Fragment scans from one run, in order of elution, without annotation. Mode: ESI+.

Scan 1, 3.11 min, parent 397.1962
masses = np.array([280.081,100.112,397.197,220.060,146.024,281.083,163.062,120.045,324.111,146.061])
heights = np.array([100,67,16,12,10,9,7,6,6,6])

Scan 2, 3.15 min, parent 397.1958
masses = np.array([280.080,100.112,397.193,281.083,220.060,146.023,163.063,324.108,120.043,146.060])
heights = np.array([100,67,22,11,10,7,7,6,5,4])

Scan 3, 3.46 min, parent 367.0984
masses = np.array([120.044,79.021,250.107,100.112,209.127,72.081,192.064,92.050,121.047,80.024])
heights = np.array([100,55,38,27,18,4,3,3,3,2])

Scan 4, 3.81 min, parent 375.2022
masses = np.array([258.086,120.044,100.112,259.088,164.069,375.204,92.051,302.113,139.050,72.080])
heights = np.array([100,83,73,7,6,6,6,5,4,4])

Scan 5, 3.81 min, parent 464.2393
masses = np.array([100.112,347.122,120.043,464.239,303.132,348.123,164.069,176.073,259.104,391.152])
heights = np.array([100,73,57,45,17,14,12,8,5,5])

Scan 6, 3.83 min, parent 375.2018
masses = np.array([258.086,120.044,100.112,259.091,375.201,302.114,164.069,96.045,139.050,72.081])
heights = np.array([100,80,79,11,8,7,7,6,6,3])

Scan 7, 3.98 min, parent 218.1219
masses = np.array([130.046,152.059,155.060,130.063,100.112,157.075,102.040,156.067,88.030,163.063])
heights = np.array([100,71,26,19,14,13,11,5,4,3])

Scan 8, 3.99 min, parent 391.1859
masses = np.array([100.113,120.045,274.073,274.107,164.073,101.115,72.081,92.050,391.185,81.032])
heights = np.array([100,61,19,12,5,5,4,4,4,3])

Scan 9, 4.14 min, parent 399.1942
masses = np.array([282.079,120.044,100.112,399.194,164.071,283.082,326.105,121.048,101.115,162.055])
heights = np.array([100,96,93,40,14,10,7,6,6,4])

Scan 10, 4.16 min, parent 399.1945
masses = np.array([120.044,100.112,282.078,399.193,164.070,283.104,326.105,283.084,101.115,72.081])
heights = np.array([100,95,75,29,12,12,10,7,5,3])

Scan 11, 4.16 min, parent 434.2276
masses = np.array([100.112,317.113,120.044,434.228,119.036,229.074,318.119,163.063,101.116,316.117])
heights = np.array([100,48,41,33,31,11,8,7,6,5])

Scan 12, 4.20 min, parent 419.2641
masses = np.array([120.044,100.112,419.265,164.070,302.148,92.049,121.047,101.115,72.080,302.102])
heights = np.array([100,58,38,14,14,4,4,4,4,3])

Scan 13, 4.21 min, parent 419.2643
masses = np.array([120.044,100.112,419.264,164.070,302.149,121.048,101.115,72.081,346.178,92.050])
heights = np.array([100,80,42,17,12,5,4,4,3,3])

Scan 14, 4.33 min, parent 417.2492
masses = np.array([100.112,120.044,263.174,146.060,417.249,190.085,300.134,153.102,264.176,301.117])
heights = np.array([100,78,74,36,27,16,15,11,9,7])

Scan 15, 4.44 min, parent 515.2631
masses = np.array([345.179,171.091,100.112,201.078,228.065,120.045,346.184,154.066,398.149,172.094])
heights = np.array([100,84,52,27,26,13,12,10,8,6])

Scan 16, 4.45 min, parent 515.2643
masses = np.array([171.091,345.179,100.112,154.065,228.065,346.184,172.094,201.077,272.090,246.077])
heights = np.array([100,64,20,16,15,11,7,6,4,3])

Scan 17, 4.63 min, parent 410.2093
masses = np.array([120.044,100.112,410.210,164.070,295.107,293.097,121.048,130.064,72.082,101.115])
heights = np.array([100,85,21,19,12,11,5,3,3,3])

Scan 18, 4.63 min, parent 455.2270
masses = np.array([100.112,132.044,455.228,338.112,120.044,176.071,382.134,133.048,101.116,164.068])
heights = np.array([100,72,32,30,24,9,6,5,5,4])

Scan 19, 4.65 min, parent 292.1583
masses = np.array([100.112,219.070,120.044,130.029,197.057,256.116,92.048,159.067,101.116,236.151])
heights = np.array([100,49,45,18,11,10,9,6,5,5])

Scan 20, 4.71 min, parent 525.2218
masses = np.array([100.112,525.221,408.106,310.072,120.043,240.063,244.061,101.115,452.134,292.096])
heights = np.array([100,85,11,8,8,7,6,4,4,3])

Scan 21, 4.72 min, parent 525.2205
masses = np.array([100.112,525.221,120.044,101.116,310.068,408.111,240.065,164.070,244.064,230.079])
heights = np.array([100,43,11,7,5,4,4,3,3,2])

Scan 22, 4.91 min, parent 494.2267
masses = np.array([201.078,100.111,346.186,233.066,377.111,202.080,120.044,494.228,101.114,229.072])
heights = np.array([100,70,28,26,17,15,14,9,7,6])

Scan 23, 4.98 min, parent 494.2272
masses = np.array([201.078,100.112,346.188,233.068,120.045,377.114,345.180,202.082,494.228,347.192])
heights = np.array([100,57,39,16,15,12,10,9,9,7])

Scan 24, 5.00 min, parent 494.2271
masses = np.array([201.078,100.112,346.188,233.068,120.044,377.112,229.072,101.118,347.190,202.081])
heights = np.array([100,80,51,30,23,11,8,8,8,7])

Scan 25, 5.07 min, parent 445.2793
masses = np.array([120.044,100.112,445.280,164.070,121.048,101.116,181.134,153.138,92.051,328.162])
heights = np.array([100,69,40,15,6,6,5,3,2,2])

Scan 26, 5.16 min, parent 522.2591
masses = np.array([201.078,100.112,405.144,345.180,522.259,346.186,228.065,233.067,202.081,406.147])
heights = np.array([100,55,46,39,36,23,21,13,9,9])

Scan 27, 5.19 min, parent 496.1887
masses = np.array([120.044,100.112,164.070,237.159,379.073,496.188,214.032,121.048,101.115,380.075])
heights = np.array([100,66,10,10,9,9,8,5,4,3])

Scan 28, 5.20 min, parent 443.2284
masses = np.array([100.112,120.044,443.226,146.023,326.111,190.050,164.071,370.137,101.115,72.081])
heights = np.array([100,87,46,24,18,7,7,6,5,4])

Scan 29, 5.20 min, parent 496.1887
masses = np.array([120.044,100.112,164.071,379.074,237.159,228.065,214.030,496.189,201.078,242.025])
heights = np.array([100,82,12,11,11,8,8,7,6,5])

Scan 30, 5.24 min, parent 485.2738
masses = np.array([120.044,263.174,100.112,368.159,485.273,146.060,190.085,112.075,264.178,164.070])
heights = np.array([100,82,62,19,15,14,14,12,10,7])

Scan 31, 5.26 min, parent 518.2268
masses = np.array([248.093,401.111,100.111,120.044,280.081,237.158,402.115,249.095,518.227,275.081])
heights = np.array([100,71,58,51,18,15,12,12,8,7])

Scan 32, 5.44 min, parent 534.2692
masses = np.array([417.154,100.112,534.271,146.060,298.118,120.044,418.158,253.097,164.070,132.044])
heights = np.array([100,93,79,57,51,50,18,12,12,10])

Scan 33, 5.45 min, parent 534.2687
masses = np.array([417.154,534.269,100.111,146.059,120.044,298.117,418.158,132.044,253.096,270.122])
heights = np.array([100,98,85,49,45,43,19,12,12,10])

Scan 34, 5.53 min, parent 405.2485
masses = np.array([132.044,288.133,100.111,405.248,176.070,289.136,332.159,120.044,133.049,72.080])
heights = np.array([100,75,69,36,10,10,6,5,4,4])

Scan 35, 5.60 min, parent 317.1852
masses = np.array([100.112,120.044,222.083,164.073,197.081,244.097,146.060,119.071,121.049,101.115])
heights = np.array([100,35,15,13,10,10,10,9,7,6])

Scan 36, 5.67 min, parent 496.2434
masses = np.array([100.112,120.044,260.091,496.243,164.071,101.115,378.136,237.160,379.131,230.077])
heights = np.array([100,54,28,20,12,8,7,4,4,4])

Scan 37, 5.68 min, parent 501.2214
masses = np.array([201.078,384.107,100.112,501.223,346.188,233.068,202.081,385.110,229.073,120.044])
heights = np.array([100,51,42,26,21,15,11,10,6,5])

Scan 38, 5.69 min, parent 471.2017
masses = np.array([120.044,100.112,334.154,471.199,263.081,205.049,121.048,92.050,164.070,72.080])
heights = np.array([100,26,19,14,13,8,8,4,4,3])

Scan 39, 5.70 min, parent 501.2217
masses = np.array([201.078,384.107,100.112,501.221,346.188,233.068,385.110,202.080,229.073,120.044])
heights = np.array([100,51,43,24,19,16,11,9,6,5])

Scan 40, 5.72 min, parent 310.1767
masses = np.array([100.112,215.075,120.044,237.088,119.037,252.120,101.114,123.045,193.062,72.081])
heights = np.array([100,40,16,9,8,7,6,6,5,5])

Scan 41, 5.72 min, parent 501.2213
masses = np.array([201.078,100.112,384.107,233.067,120.044,202.082,346.191,501.218,229.075,385.112])
heights = np.array([100,73,34,21,17,9,7,6,5,4])

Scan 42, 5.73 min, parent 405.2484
masses = np.array([132.044,288.134,100.112,405.249,176.070,289.137,332.160,133.048,120.044,101.115])
heights = np.array([100,83,76,47,12,11,8,5,4,4])

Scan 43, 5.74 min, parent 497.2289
masses = np.array([100.112,497.228,120.044,380.115,189.054,164.070,381.122,162.055,424.142,101.115])
heights = np.array([100,69,45,36,23,9,8,7,6,5])

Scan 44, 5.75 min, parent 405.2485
masses = np.array([132.044,288.133,100.112,405.248,176.070,289.137,332.158,133.047,101.114,104.050])
heights = np.array([100,80,74,48,12,10,9,5,3,2])

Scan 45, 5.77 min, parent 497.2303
masses = np.array([100.111,120.044,497.230,380.117,189.054,164.069,162.054,381.123,101.115,424.140])
heights = np.array([100,57,35,27,14,13,6,5,4,3])

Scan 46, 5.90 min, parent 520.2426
masses = np.array([120.044,100.112,403.128,520.243,224.070,164.070,238.086,404.132,121.048,256.096])
heights = np.array([100,91,63,51,30,16,8,8,6,5])

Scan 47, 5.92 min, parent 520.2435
masses = np.array([120.044,100.112,403.127,520.243,224.070,164.070,404.132,238.086,266.081,101.115])
heights = np.array([100,86,50,44,23,16,9,6,6,6])

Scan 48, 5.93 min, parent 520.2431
masses = np.array([100.112,120.044,403.129,520.243,224.069,164.070,201.076,404.133,238.087,101.115])
heights = np.array([100,91,42,33,25,17,7,6,6,5])

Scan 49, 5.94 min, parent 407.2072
masses = np.array([100.112,290.091,407.207,291.094,120.044,262.095,131.060,334.117,101.116,159.055])
heights = np.array([100,57,13,11,9,9,9,6,6,6])

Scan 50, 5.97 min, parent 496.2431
masses = np.array([496.243,100.112,379.128,132.044,120.044,380.130,397.139,260.091,230.080,228.065])
heights = np.array([100,89,65,56,30,13,12,7,6,6])

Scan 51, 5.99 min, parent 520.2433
masses = np.array([201.078,520.242,403.127,100.112,228.064,233.067,404.131,202.081,120.044,229.069])
heights = np.array([100,66,64,55,25,13,13,10,5,3])

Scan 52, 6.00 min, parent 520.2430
masses = np.array([201.078,403.128,100.112,520.243,228.065,233.067,404.130,202.081,120.044,229.071])
heights = np.array([100,62,61,59,23,14,12,9,6,3])

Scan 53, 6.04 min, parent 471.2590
masses = np.array([100.112,120.044,471.259,146.023,354.144,190.049,217.096,191.117,263.139,398.169])
heights = np.array([100,87,84,69,36,30,8,7,6,5])

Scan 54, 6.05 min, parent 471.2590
masses = np.array([100.112,120.044,471.260,146.023,354.144,190.049,217.096,263.138,191.118,355.147])
heights = np.array([100,86,85,67,37,32,8,7,6,6])

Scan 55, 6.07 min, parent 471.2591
masses = np.array([471.258,100.112,120.044,146.023,354.144,190.049,217.096,263.138,191.117,355.146])
heights = np.array([100,99,83,59,35,27,9,7,7,5])

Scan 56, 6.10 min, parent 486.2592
masses = np.array([100.112,120.044,486.260,164.070,228.100,369.144,121.047,206.080,92.050,146.059])
heights = np.array([100,95,29,22,8,7,5,4,4,4])

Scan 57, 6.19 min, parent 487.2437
masses = np.array([164.070,100.112,487.243,165.074,120.044,370.129,338.102,179.071,101.116])
heights = np.array([100,36,12,6,4,4,3,2,2])

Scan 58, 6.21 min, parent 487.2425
masses = np.array([164.070,100.112,487.243,165.073,120.045,101.115,120.079,338.102,145.063,370.128])
heights = np.array([100,38,14,7,5,3,3,3,3,2])

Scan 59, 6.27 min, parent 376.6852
masses = np.array([100.112,248.093,237.159,120.044,280.082,249.098,164.072,247.087,121.048,360.166])
heights = np.array([100,52,42,40,25,8,7,7,6,6])

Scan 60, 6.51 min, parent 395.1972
masses = np.array([277.096,100.112,132.044,146.024,395.195,278.097,120.044,322.106,133.048,101.116])
heights = np.array([100,80,58,19,19,15,12,9,4,4])

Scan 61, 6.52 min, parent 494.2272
masses = np.array([377.112,100.112,228.064,494.227,378.115,272.090,229.067,421.138,101.115,125.059])
heights = np.array([100,80,69,54,22,14,7,5,3,3])

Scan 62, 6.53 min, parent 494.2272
masses = np.array([377.113,100.112,494.228,228.065,378.116,272.091,421.140,229.067,101.115,125.060])
heights = np.array([100,69,60,57,22,13,7,6,4,3])

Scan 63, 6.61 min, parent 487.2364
masses = np.array([279.115,100.112,206.026,162.000,120.044,487.236,280.118,137.005,181.032,101.115])
heights = np.array([100,64,37,36,25,18,12,10,4,4])

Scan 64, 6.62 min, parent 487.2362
masses = np.array([279.115,100.111,162.000,206.026,487.235,120.044,280.118,137.005,101.115,181.031])
heights = np.array([100,64,40,38,23,23,14,10,3,3])

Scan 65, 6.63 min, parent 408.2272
masses = np.array([263.174,100.112,146.060,120.044,164.070,264.179,190.085,291.111,144.082,72.080])
heights = np.array([100,76,34,27,17,10,7,5,4,4])

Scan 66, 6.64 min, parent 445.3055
masses = np.array([100.112,328.189,445.306,120.045,146.059,144.044,329.193,167.105,101.116,164.069])
heights = np.array([100,63,25,23,15,14,11,9,8,8])

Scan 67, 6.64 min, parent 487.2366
masses = np.array([279.115,100.112,206.026,162.000,487.236,120.044,280.118,137.005,207.030,233.074])
heights = np.array([100,54,32,31,26,20,12,7,3,3])

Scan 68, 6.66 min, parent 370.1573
masses = np.array([235.143,164.070,120.044,236.146,162.037,100.111,165.074,370.159,121.048,92.049])
heights = np.array([100,83,81,8,8,7,6,3,2,2])

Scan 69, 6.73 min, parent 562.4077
masses = np.array([562.407,560.391,100.112,120.044,228.066,164.069,144.046,381.340,560.291,70.066])
heights = np.array([100,45,28,11,5,3,2,2,2,2])

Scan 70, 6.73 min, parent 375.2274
masses = np.array([100.112,258.112,375.226,120.044,302.136,164.070,97.028,111.080,259.112,101.116])
heights = np.array([100,46,37,25,14,7,6,5,5,4])

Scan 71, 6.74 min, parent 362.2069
masses = np.array([100.112,171.104,316.212,199.098,203.095,120.044,245.092,170.099,169.072,95.062])
heights = np.array([100,40,37,19,10,9,9,5,5,5])

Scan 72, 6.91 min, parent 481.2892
masses = np.array([120.044,481.289,100.112,364.174,164.071,365.177,121.047,101.114,408.202,72.080])
heights = np.array([100,74,73,50,10,7,4,4,4,3])

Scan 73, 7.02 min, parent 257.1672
masses = np.array([257.167,175.089,93.012,152.965,196.955,134.956,79.021,168.962,178.945,83.086])
heights = np.array([100,44,32,26,17,14,7,7,5,5])

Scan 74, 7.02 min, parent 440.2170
masses = np.array([100.111,120.044,440.217,162.054,341.112,164.070,101.115,323.098,367.128,146.023])
heights = np.array([100,70,47,19,16,9,6,6,6,5])

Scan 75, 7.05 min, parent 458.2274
masses = np.array([100.112,458.230,341.113,120.044,294.110,176.082,159.079,164.071,150.055,101.114])
heights = np.array([100,21,19,17,13,9,7,7,6,5])

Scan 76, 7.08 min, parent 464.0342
masses = np.array([404.032,100.112,132.044,134.956,152.965,120.044,386.020,322.058,262.091,280.101])
heights = np.array([100,91,46,28,28,25,24,15,14,13])

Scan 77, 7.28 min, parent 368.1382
masses = np.array([211.086,130.064,158.060,169.075,193.075,212.089,167.060,350.128,368.140,185.070])
heights = np.array([100,36,33,9,9,8,6,6,5,3])

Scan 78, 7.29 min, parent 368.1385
masses = np.array([211.085,130.065,158.059,193.075,212.089,169.074,167.060,350.128,368.137,185.070])
heights = np.array([100,36,33,10,10,9,8,7,6,4])

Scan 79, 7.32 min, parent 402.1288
masses = np.array([100.112,285.014,402.129,119.036,329.040,224.039,163.062,286.017,252.034,257.018])
heights = np.array([100,70,49,25,24,23,21,10,7,6])

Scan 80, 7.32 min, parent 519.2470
masses = np.array([201.077,100.112,346.187,345.180,233.067,120.044,519.250,229.072,202.081,101.114])
heights = np.array([100,60,36,23,17,14,9,8,7,4])

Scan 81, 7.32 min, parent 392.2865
masses = np.array([100.112,120.043,275.174,146.022,392.286,334.211,72.080,319.201,143.061,148.039])
heights = np.array([100,33,26,24,9,5,5,4,3,3])

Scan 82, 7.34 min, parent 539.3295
masses = np.array([100.112,120.044,539.330,422.217,164.071,121.046,150.058,466.243,72.080,101.115])
heights = np.array([100,98,40,17,11,7,3,3,3,3])

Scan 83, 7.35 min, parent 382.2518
masses = np.array([100.112,120.044,323.693,345.705,324.196,382.249,164.069,287.151,101.114,346.213])
heights = np.array([100,35,33,12,8,8,7,5,5,4])

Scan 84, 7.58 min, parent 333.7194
masses = np.array([136.061,100.111,120.044,288.170,297.218,160.121,333.719,164.072,220.132,275.161])
heights = np.array([100,54,24,10,7,6,5,5,5,5])

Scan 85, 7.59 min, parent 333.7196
masses = np.array([136.061,100.112,120.044,288.171,220.133,150.055,175.135,333.720,72.080,160.122])
heights = np.array([100,47,22,18,11,7,6,6,5,5])

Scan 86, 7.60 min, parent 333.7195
masses = np.array([136.061,100.112,120.044,288.170,324.713,220.132,160.122,150.054,297.174,333.719])
heights = np.array([100,42,16,15,10,9,8,8,6,5])

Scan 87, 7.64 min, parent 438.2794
masses = np.array([100.112,120.044,438.281,201.077,164.070,101.115,236.151,220.131,163.062,229.074])
heights = np.array([100,21,14,11,8,8,7,7,6,5])

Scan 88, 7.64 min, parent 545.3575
masses = np.array([100.112,545.357,120.045,230.154,101.115,164.069,72.081,300.159,472.275,231.157])
heights = np.array([100,76,12,12,4,4,3,3,3,3])

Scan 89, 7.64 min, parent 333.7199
masses = np.array([136.061,100.112,120.044,288.170,220.134,150.057,175.137,160.122,152.965,333.717])
heights = np.array([100,45,21,15,9,8,6,6,6,6])

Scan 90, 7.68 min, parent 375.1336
masses = np.array([289.058,120.043,291.057,100.112,192.031,138.011,165.021,290.065,167.016,375.132])
heights = np.array([100,34,23,22,20,20,15,9,7,7])

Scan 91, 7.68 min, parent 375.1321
masses = np.array([289.059,120.044,100.112,291.055,138.010,192.032,165.022,290.061,194.031,164.073])
heights = np.array([100,49,41,23,20,15,12,10,8,6])

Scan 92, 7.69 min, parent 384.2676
masses = np.array([100.112,325.710,120.044,164.071,146.060,384.270,326.212,347.724,348.223,101.116])
heights = np.array([100,28,27,12,12,11,11,11,7,6])

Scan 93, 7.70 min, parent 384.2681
masses = np.array([100.111,325.710,120.044,347.723,384.268,326.212,146.059,164.069,348.225,101.115])
heights = np.array([100,38,25,21,20,18,12,10,8,6])

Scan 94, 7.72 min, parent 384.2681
masses = np.array([100.111,325.710,347.723,384.268,120.044,326.212,146.059,164.070,348.225,150.054])
heights = np.array([100,48,28,26,24,19,14,14,13,10])

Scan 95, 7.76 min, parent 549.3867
masses = np.array([549.387,100.112,120.044,547.372,432.272,274.142,314.174,138.054,164.070,101.114])
heights = np.array([100,87,60,18,15,13,9,6,6,5])

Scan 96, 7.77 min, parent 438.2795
masses = np.array([100.111,120.044,438.280,164.069,173.095,201.077,146.061,229.072,136.060,237.158])
heights = np.array([100,34,11,10,8,7,7,7,7,6])

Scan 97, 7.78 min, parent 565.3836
masses = np.array([565.383,100.111,120.044,180.066,146.060,316.153,164.069,220.131,334.161,448.269])
heights = np.array([100,96,30,14,12,9,7,6,6,6])

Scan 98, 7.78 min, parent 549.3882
masses = np.array([100.112,120.044,549.388,432.272,260.164,274.142,547.374,164.069,150.054,138.056])
heights = np.array([100,83,77,17,9,9,9,7,5,5])

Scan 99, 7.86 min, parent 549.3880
masses = np.array([100.111,549.388,120.044,314.173,547.373,432.272,164.070,220.131,178.085,138.055])
heights = np.array([100,86,58,12,12,7,7,7,6,5])

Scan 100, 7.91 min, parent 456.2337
masses = np.array([283.110,284.117,100.112,236.151,163.062,210.021,165.995,174.130,285.118,267.115])
heights = np.array([100,75,72,50,43,26,13,12,9,8])

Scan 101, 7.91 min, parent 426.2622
masses = np.array([426.262,241.109,100.111,120.043,254.116,268.132,242.111,237.159,164.070,296.163])
heights = np.array([100,31,9,6,5,5,2,2,2,2])

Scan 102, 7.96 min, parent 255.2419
masses = np.array([173.164,255.242,152.966,134.957,196.953,155.155,120.044,174.169,55.054,79.022])
heights = np.array([100,60,30,19,13,10,8,8,7,6])

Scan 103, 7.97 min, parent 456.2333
masses = np.array([100.112,283.109,120.044,284.117,163.063,236.150,210.020,174.132,237.157,164.071])
heights = np.array([100,52,35,34,29,25,15,9,9,8])

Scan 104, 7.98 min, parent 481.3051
masses = np.array([169.075,481.304,170.078,109.100])
heights = np.array([100,92,11,3])

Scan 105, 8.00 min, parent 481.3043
masses = np.array([169.075,481.304,170.079])
heights = np.array([100,91,10])

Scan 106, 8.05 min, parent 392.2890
masses = np.array([100.111,275.174,392.288,146.023,190.049,263.137,319.200,101.114,276.175,72.081])
heights = np.array([100,47,46,45,23,19,8,6,6,5])

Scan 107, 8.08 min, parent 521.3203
masses = np.array([120.044,100.112,521.320,404.205,164.070,121.046,448.226,430.255,72.080,92.049])
heights = np.array([100,79,44,26,9,7,6,5,5,4])

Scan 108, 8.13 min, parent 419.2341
masses = np.array([337.156,226.016,136.039,338.159,385.309,180.012,207.021,100.110,120.045,227.021])
heights = np.array([100,48,16,12,10,9,8,7,5,4])

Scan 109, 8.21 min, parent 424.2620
masses = np.array([100.112,307.145,424.262,172.115,101.116,120.044,156.137,116.051,177.998,86.096])
heights = np.array([100,32,26,12,6,6,6,6,5,4])

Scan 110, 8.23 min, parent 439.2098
masses = np.array([304.156,136.061,385.307,100.111,305.159,120.043,190.123,57.069,403.322,107.084])
heights = np.array([100,47,14,10,8,8,5,4,4,4])

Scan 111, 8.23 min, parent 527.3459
masses = np.array([100.111,527.345,120.044,164.070,273.182,410.232,245.188,121.048,101.114,454.254])
heights = np.array([100,87,57,15,11,10,7,4,3,3])

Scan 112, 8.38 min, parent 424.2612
masses = np.array([307.146,100.111,424.261,308.149,351.172,101.115,72.081,309.145,156.137,120.044])
heights = np.array([100,95,60,15,10,4,3,3,3,2])

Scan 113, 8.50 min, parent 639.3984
masses = np.array([639.398,100.111,220.132,215.141,385.236,120.044,274.142,125.096,403.246,292.153])
heights = np.array([100,76,58,44,12,10,8,7,6,6])

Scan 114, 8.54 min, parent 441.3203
masses = np.array([120.044,441.321,130.158,156.138,184.086,146.060,172.115,159.092,121.047,188.070])
heights = np.array([100,60,30,18,10,9,6,5,5,4])

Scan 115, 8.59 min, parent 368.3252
masses = np.array([368.326,172.115,130.159,116.053,120.043,115.077,111.090,83.085,323.252,59.990])
heights = np.array([100,95,62,35,9,8,6,4,4,4])

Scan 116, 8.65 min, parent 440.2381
masses = np.array([100.112,204.086,440.237,323.123,236.150,163.062,120.044,89.042,101.114,367.150])
heights = np.array([100,48,37,34,25,22,9,6,5,5])

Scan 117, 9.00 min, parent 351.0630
masses = np.array([184.078,142.067,185.084,108.080,126.036,84.080,351.063,127.020,109.088,127.044])
heights = np.array([100,25,19,6,5,5,5,4,3,2])

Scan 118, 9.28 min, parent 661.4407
masses = np.array([100.111,661.440,120.044,164.070,122.060,162.053,212.070,101.115,188.069,121.100])
heights = np.array([100,56,27,19,13,7,6,5,4,3])

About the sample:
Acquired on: ESI-qQTOF Impact II
Run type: medium control
Medium: A1 medium
Dataset: Streptomyces sp. BRA-346 ChemicalElicitation
MassIVE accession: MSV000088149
